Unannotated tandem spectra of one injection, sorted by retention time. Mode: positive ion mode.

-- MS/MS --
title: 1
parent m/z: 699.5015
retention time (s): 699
(699.502, 100);
(124.088, 5);
(247.167, 2)

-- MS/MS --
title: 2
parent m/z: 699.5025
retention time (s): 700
(699.502, 100);
(247.163, 1)

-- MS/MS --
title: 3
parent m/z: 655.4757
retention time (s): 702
(655.476, 100);
(653.487, 4)

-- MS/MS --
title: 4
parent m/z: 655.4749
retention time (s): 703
(655.475, 100);
(653.495, 2)

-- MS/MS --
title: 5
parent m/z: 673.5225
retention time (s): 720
(673.521, 100);
(671.501, 5)

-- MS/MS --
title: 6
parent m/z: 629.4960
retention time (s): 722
(629.495, 100);
(627.471, 5);
(322.333, 5)

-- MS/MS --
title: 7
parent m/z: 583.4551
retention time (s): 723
(583.455, 100)

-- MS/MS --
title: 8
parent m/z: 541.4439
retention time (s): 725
(541.444, 100);
(539.429, 6);
(539.590, 4)

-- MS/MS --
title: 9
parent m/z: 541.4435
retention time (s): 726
(541.443, 100);
(539.427, 38);
(538.590, 6);
(539.594, 5)

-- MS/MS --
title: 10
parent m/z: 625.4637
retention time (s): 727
(625.462, 100)

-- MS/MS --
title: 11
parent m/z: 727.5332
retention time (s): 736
(727.534, 100);
(728.008, 5)

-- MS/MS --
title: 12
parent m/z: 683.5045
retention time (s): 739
(683.506, 100);
(681.560, 5)

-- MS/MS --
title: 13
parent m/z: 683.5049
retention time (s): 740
(683.505, 100);
(681.559, 4)

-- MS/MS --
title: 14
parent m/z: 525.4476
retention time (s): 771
(525.448, 100);
(522.594, 19);
(523.599, 18);
(523.432, 16);
(250.252, 10);
(270.317, 4)

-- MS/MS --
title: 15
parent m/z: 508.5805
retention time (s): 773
(508.581, 100);
(270.317, 5)

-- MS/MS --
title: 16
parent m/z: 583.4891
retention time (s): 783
(583.489, 100);
(581.473, 14)

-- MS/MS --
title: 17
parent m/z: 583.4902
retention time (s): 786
(583.491, 100)

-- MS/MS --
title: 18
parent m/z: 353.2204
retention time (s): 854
(230.141, 100);
(148.087, 68);
(231.144, 15);
(124.087, 12);
(254.139, 8);
(296.294, 6);
(271.177, 6);
(149.091, 5)

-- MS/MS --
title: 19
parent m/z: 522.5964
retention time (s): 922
(522.597, 100);
(298.356, 5)

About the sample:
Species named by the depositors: Homo sapiens
Acquired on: maXis
Health: no asthma
Material: child mattress dust
Project: Mattress Dust
MassIVE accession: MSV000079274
